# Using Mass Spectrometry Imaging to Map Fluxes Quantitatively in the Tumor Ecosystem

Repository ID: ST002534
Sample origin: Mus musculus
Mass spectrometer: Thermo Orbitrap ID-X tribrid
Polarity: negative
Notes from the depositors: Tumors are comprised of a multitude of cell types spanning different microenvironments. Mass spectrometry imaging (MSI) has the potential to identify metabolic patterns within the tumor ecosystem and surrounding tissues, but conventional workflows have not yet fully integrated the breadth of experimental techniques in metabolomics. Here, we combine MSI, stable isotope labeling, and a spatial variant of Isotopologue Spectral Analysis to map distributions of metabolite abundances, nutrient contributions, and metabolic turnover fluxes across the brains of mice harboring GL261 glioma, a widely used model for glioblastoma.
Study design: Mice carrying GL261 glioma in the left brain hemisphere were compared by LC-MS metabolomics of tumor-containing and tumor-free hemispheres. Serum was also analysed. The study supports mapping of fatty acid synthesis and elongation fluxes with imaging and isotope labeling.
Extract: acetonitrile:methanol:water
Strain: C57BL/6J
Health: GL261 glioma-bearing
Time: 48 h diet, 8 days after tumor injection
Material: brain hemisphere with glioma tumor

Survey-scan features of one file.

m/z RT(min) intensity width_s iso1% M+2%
168.028 6.34 2.6e4 9 - -
129.039 6.34 1.6e4 10 10 -
809.159 6.34 1.5e4 10 33 -
147.043 6.34 1.5e4 10 - -
85.030 6.34 1.5e4 12 - -
144.067 6.34 1.3e4 9 - -
173.496 6.34 1.3e4 24 - -
183.971 6.34 4.8e3 10 - -
205.035 6.34 3.4e3 16 - -
184.002 6.34 3.1e3 9 - -
320.011 6.34 2.9e3 10 - -
122.025 6.34 2.4e3 26 - -
146.576 6.34 1.5e3 7 - -
75.009 6.37 6.7e3 28 - -
146.036 6.37 5.6e3 9 - -
146.032 6.37 2.5e3 9 - -
100.040 6.37 2.3e3 28 - -
231.063 6.40 1.7e4 10 - -
261.073 6.40 1.1e4 9 - -
189.041 6.40 9.1e3 10 - -
267.072 6.40 4.1e3 14 - -
215.115 6.40 1.9e3 7 - -
147.030 6.43 2.7e4 12 - -
221.067 6.43 4.0e3 9 - -
314.097 6.46 2.2e4 7 - -
93.001 6.46 2.0e4 19 - -
160.061 6.46 1.9e4 11 - -
95.980 6.46 1.7e4 12 - -
156.946 6.46 9.1e3 19 - -
131.046 6.46 7.6e3 7 - -
118.051 6.46 4.5e3 7 - -
101.072 6.46 3.7e3 11 - -
82.030 6.46 3.0e3 31 - -
213.017 6.46 2.9e3 11 - -
140.986 6.46 1.4e3 9 - -
167.044 6.49 1.9e4 9 - -
146.059 6.49 1.2e4 9 - -
154.947 6.49 1.1e4 11 - -
109.041 6.49 2.6e3 11 - -
156.030 6.52 2.6e4 7 - -
112.040 6.52 2.0e4 7 7 -
342.091 6.52 1.0e4 7 - -
328.128 6.52 7.5e3 9 - -
159.030 6.52 5.5e3 18 - -
300.081 6.52 2.9e3 7 - -
84.045 6.52 2.7e3 11 - -
174.096 6.52 2.1e3 12 - -
239.140 6.52 1.4e3 11 - -
174.034 6.55 2.1e4 12 - -
103.039 6.55 1.5e4 9 - -
174.051 6.55 1.3e4 9 - -
96.977 6.55 1.1e4 18 - -
75.962 6.55 1.1e4 25 - -
174.024 6.55 9.8e3 7 - -
174.056 6.55 9.7e3 10 - -
174.057 6.55 9.7e3 10 - -
142.051 6.55 9.4e3 11 - -
168.043 6.55 7.8e3 14 - -
161.065 6.55 7.3e3 10 - -
116.072 6.55 6.2e3 14 - -
174.097 6.55 6.2e3 9 - -
329.058 6.55 6.0e3 12 - -
174.053 6.55 5.1e3 12 - -
93.019 6.55 4.7e3 25 - -
173.985 6.55 4.4e3 14 - -
372.072 6.55 4.3e3 7 - -
114.018 6.55 4.3e3 12 - -
122.985 6.55 4.2e3 14 - -
113.035 6.55 4.1e3 11 - -
174.063 6.55 4.0e3 11 - -
148.040 6.55 3.8e3 18 - -
173.982 6.55 3.8e3 10 - -
175.048 6.55 3.3e3 7 - -
187.025 6.55 3.2e3 30 - -
70.030 6.55 2.3e3 10 - -
90.028 6.55 2.3e3 20 - -
96.993 6.55 1.9e3 10 - -
99.045 6.55 1.5e3 16 - -
72.009 6.55 1.5e3 11 - -
112.040 6.58 2.5e4 12 6 -
182.058 6.58 2.3e4 14 - -
532.150 6.58 1.6e4 10 - -
173.494 6.58 1.2e4 16 - -
71.014 6.58 7.5e3 10 - -
78.958 6.58 4.9e3 16 - -
173.355 6.58 3.0e3 12 - -
174.730 6.58 3.0e3 7 - -
95.962 6.58 2.9e3 12 - -
124.040 6.58 2.9e3 16 - -
357.105 6.58 2.8e3 9 - -
95.980 6.61 1.9e4 9 - -
117.019 6.61 9.8e3 7 - -
92.022 6.61 5.9e3 27 - -
228.064 6.61 4.4e3 12 - -
130.087 6.61 3.8e3 28 - -
174.060 6.61 3.7e3 12 - -
115.040 6.61 3.3e3 16 - -
93.009 6.61 2.7e3 46 - -
87.045 6.61 2.4e3 23 - -
130.054 6.61 2.1e3 7 - -
